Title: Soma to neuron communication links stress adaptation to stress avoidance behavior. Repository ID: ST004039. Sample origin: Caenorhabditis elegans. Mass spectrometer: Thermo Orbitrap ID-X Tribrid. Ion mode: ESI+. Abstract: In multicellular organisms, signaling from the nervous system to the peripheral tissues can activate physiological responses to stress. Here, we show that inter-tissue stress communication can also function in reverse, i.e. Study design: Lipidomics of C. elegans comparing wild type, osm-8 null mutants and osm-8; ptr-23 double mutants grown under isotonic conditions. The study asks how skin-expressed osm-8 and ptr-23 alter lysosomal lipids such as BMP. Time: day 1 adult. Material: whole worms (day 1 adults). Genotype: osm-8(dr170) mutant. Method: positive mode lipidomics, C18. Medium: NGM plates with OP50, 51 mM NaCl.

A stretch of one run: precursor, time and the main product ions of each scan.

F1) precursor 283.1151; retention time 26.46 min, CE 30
[104.9918, 999]
[168.4408, 406]
[283.1148, 398]
[87.4555, 357]
[73.8996, 337]

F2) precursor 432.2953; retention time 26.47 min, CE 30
[88.1120, 999]
[164.9216, 607]
[104.9925, 540]
[186.9953, 500]
[403.4677, 351]
[59.0606, 335]
[210.7819, 306]
[422.4053, 299]
[425.3302, 291]

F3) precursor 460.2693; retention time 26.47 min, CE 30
[119.0856, 999]
[88.1121, 685]
[192.4685, 329]
[215.5369, 276]
[304.2996, 264]
[61.5697, 258]

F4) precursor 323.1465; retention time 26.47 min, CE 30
[323.1486, 999]
[55.9499, 617]
[229.9327, 597]
[152.1713, 591]
[202.0956, 573]

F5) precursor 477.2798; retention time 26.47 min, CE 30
[88.1120, 999]
[59.0602, 495]
[164.9210, 350]
[59.9632, 342]
[64.0072, 334]
[354.2708, 310]

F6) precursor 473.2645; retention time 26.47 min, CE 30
[59.0604, 999]
[442.8972, 650]
[211.8584, 510]
[352.2629, 506]

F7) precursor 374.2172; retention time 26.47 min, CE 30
[88.1122, 999]
[74.0966, 559]
[128.9542, 537]
[59.0603, 528]
[183.1563, 322]
[204.9129, 317]
[167.0440, 285]
[72.8941, 257]

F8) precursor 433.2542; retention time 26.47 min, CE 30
[59.0603, 999]
[186.9960, 622]
[104.9922, 488]
[67.9303, 269]

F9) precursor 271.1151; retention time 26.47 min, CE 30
[54.3403, 999]
[114.9106, 996]
[197.0794, 986]
[271.1128, 948]
[111.7209, 861]

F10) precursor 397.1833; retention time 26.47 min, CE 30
[60.8411, 999]
[65.3496, 966]
[157.2312, 926]

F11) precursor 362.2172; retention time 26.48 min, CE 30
[104.9921, 999]
[74.0963, 818]
[65.1333, 478]
[97.0646, 458]
[70.5034, 432]
[95.5598, 409]

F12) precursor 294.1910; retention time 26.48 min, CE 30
[58.9189, 999]
[66.0784, 996]
[210.2169, 959]
[152.0809, 930]
[158.1031, 906]

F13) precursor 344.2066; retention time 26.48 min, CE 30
[88.1121, 999]
[122.0760, 341]
[298.8177, 314]
[69.0628, 300]

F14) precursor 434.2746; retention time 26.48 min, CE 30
[88.1122, 999]
[121.6093, 570]
[165.7585, 555]
[232.3265, 519]
[59.0603, 517]
[346.3653, 514]
[234.3650, 507]
[81.1399, 466]

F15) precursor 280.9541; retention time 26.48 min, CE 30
[104.9922, 999]
[149.0231, 440]
[251.4848, 300]
[166.4940, 283]
[272.4230, 276]
[85.1737, 274]

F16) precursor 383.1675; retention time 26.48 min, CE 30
[164.9207, 999]
[250.1308, 570]
[214.1260, 525]

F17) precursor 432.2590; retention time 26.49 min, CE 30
[88.1120, 999]
[59.0605, 600]
[186.9947, 566]
[104.9920, 550]
[218.0608, 477]
[74.0965, 445]
[70.0333, 410]
[294.3553, 356]

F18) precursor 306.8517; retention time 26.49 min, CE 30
[164.9198, 999]
[56.1860, 134]
[168.5550, 133]
[121.6576, 133]
[238.3960, 118]
[302.5298, 107]

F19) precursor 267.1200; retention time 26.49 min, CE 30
[267.1225, 999]
[259.8433, 572]
[168.7579, 540]
[67.1025, 536]

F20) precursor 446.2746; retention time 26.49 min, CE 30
[88.1120, 999]
[301.6493, 437]
[59.0604, 428]
[262.6179, 405]
[102.7132, 378]
[61.5775, 368]
[160.2439, 366]
[83.8290, 365]
[71.2333, 347]

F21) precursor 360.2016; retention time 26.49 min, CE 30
[88.1120, 999]
[262.9380, 537]
[116.3144, 482]
[268.3935, 471]
[93.7112, 465]
[50.9353, 434]

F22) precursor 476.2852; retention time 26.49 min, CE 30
[88.1119, 999]
[208.4020, 635]
[364.3567, 611]
[115.8241, 573]
[472.0049, 564]
[64.4761, 540]
[61.4507, 536]
[72.3894, 520]

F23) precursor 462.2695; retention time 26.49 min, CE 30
[88.1120, 999]
[52.9606, 381]
[202.9208, 357]
[122.3223, 336]
[99.3482, 327]
[60.5899, 308]

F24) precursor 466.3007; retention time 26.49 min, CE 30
[134.8924, 999]
[130.6268, 927]
[133.3131, 916]
[80.3950, 904]

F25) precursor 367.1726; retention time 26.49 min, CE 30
[218.9001, 999]
[208.2128, 997]
[237.1103, 945]
[61.9678, 912]
[217.0378, 897]

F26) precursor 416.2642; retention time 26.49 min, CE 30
[351.7270, 999]
[347.4014, 864]
[206.0466, 804]
[102.1286, 779]
[78.0462, 724]
[344.3123, 721]

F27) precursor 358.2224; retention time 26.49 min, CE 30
[88.1118, 999]
[304.7079, 680]
[74.8209, 638]
[119.7745, 610]

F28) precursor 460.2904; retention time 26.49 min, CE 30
[88.1120, 999]
[119.0856, 995]
[211.1678, 516]
[236.8441, 505]
[130.9773, 460]

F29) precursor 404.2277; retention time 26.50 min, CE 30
[88.1120, 999]
[164.9212, 718]
[265.0600, 356]
[274.7978, 325]

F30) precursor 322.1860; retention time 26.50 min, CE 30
[61.0434, 999]
[285.0327, 946]
[198.7824, 935]
[317.3810, 921]

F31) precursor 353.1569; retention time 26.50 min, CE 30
[353.1562, 999]
[141.9402, 661]
[231.9779, 659]
[93.1266, 622]

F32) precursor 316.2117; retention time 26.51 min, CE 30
[316.2135, 999]
[168.6997, 669]
[143.5037, 638]
[254.1755, 598]
[185.7321, 566]

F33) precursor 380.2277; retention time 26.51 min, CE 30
[69.7757, 999]
[130.6123, 959]
[241.7720, 925]
[292.8919, 905]
[65.4246, 852]

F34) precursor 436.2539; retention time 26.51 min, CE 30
[149.0233, 999]
[59.0900, 764]
[64.7713, 591]
[57.8003, 582]
[205.6432, 579]
[109.4970, 565]
[219.3653, 547]
[64.7758, 533]
[283.3949, 525]

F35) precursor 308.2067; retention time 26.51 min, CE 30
[57.9762, 999]
[62.4585, 983]
[92.1284, 952]
[238.6957, 931]
[123.2901, 884]
[54.9153, 883]
[50.2393, 872]
[58.4461, 854]
[55.7703, 819]
[110.3564, 819]

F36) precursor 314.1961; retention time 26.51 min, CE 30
[139.1538, 999]
[287.3132, 957]
[262.7916, 956]
[52.6675, 844]

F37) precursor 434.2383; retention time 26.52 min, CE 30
[88.1119, 999]
[264.7484, 745]
[229.9600, 716]
[325.1686, 677]
[342.0928, 665]

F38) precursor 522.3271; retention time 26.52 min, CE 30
[101.4858, 999]
[328.4404, 881]
[78.5476, 845]

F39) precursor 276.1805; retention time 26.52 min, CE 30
[221.3057, 999]
[88.5148, 960]
[66.7773, 953]
[90.7924, 936]
[54.7726, 921]
[96.6492, 896]
[61.9001, 876]
[220.1482, 855]
[161.4173, 841]
[62.6385, 818]

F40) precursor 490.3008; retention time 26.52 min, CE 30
[88.1117, 999]
[242.1849, 799]
[363.3152, 680]
[62.8705, 669]
[176.4656, 628]
[125.6045, 621]
[83.1422, 565]

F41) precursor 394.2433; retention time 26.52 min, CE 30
[311.9823, 999]
[176.1726, 949]
[52.0125, 893]
[205.1204, 819]

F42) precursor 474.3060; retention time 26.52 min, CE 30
[88.1119, 999]
[57.5577, 817]
[123.2559, 736]
[71.2970, 720]
[57.7346, 660]
[140.1366, 635]

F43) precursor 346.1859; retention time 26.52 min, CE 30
[57.6852, 999]
[215.4165, 980]
[115.4707, 961]
[205.1994, 937]
[118.3059, 888]
[131.1018, 871]
[67.2254, 831]
[79.5371, 809]
[53.4543, 797]

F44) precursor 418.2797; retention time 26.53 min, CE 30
[88.1121, 999]
[203.6220, 483]
[87.3426, 430]
[221.2871, 426]
[124.5633, 411]
[226.4371, 380]
[77.0366, 371]
[60.4498, 336]

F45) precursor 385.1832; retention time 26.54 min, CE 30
[97.0648, 999]
[109.0646, 901]
[133.9418, 621]
[123.0418, 586]
[113.9326, 495]

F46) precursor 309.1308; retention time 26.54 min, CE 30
[309.1320, 999]
[215.4818, 326]
[85.5687, 306]
[56.3245, 300]
[158.1081, 289]
[90.7188, 288]
[50.0660, 279]
[52.4597, 278]
[303.5856, 253]

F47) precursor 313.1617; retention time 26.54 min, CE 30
[313.1612, 999]
[181.0830, 779]
[281.4007, 557]
[73.2476, 507]
[106.7793, 493]
[65.2838, 490]
[252.5008, 488]
[93.6176, 487]
[120.1879, 471]
[213.4580, 469]

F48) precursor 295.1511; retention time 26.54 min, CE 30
[295.1528, 999]
[78.7855, 675]
[60.8711, 543]
[75.0615, 508]

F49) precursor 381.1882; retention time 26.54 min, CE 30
[381.1881, 999]
[259.3248, 569]
[283.3367, 539]
[193.1575, 529]

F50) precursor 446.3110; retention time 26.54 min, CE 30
[88.1120, 999]
[104.9921, 504]
[415.9363, 492]
[131.0577, 447]
[65.0583, 433]

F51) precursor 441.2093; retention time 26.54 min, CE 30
[123.0420, 999]
[104.8184, 779]
[65.0028, 701]

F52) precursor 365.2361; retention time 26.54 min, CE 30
[59.0605, 999]
[104.9917, 782]
[98.0698, 754]
[129.8733, 703]
[82.0778, 555]

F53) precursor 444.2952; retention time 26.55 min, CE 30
[88.1117, 999]
[161.9517, 760]
[205.4094, 751]
[189.4738, 735]
[330.7670, 704]
[64.1649, 659]

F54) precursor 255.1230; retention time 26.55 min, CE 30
[115.6062, 999]
[148.6380, 874]
[114.8895, 844]
[96.5717, 834]
[75.6566, 784]

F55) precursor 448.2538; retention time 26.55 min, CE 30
[88.1119, 999]
[59.0601, 470]
[77.9705, 398]
[97.0637, 390]
[147.0219, 388]
[98.1291, 344]

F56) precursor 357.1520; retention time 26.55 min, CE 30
[59.0605, 999]
[73.8589, 839]
[50.2050, 764]
[195.4525, 738]
[73.7993, 710]
[120.9827, 695]
[65.0739, 650]

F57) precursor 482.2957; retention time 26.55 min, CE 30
[433.7910, 999]
[62.0398, 908]
[121.0189, 908]
[68.9596, 906]
[58.9896, 869]
[62.9544, 866]
[283.2055, 860]

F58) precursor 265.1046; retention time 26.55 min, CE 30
[265.1041, 999]
[55.2234, 387]
[95.4481, 374]
[56.5566, 367]
[151.5284, 330]

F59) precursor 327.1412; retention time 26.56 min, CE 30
[53.7775, 999]
[52.6293, 953]
[77.1478, 942]
[167.9991, 915]
[76.6000, 855]
[116.4348, 843]
[55.7589, 816]
[139.2329, 745]

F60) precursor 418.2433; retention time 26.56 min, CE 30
[59.0601, 999]
[88.1120, 940]
[246.8799, 607]
[155.0691, 572]
[195.0210, 557]
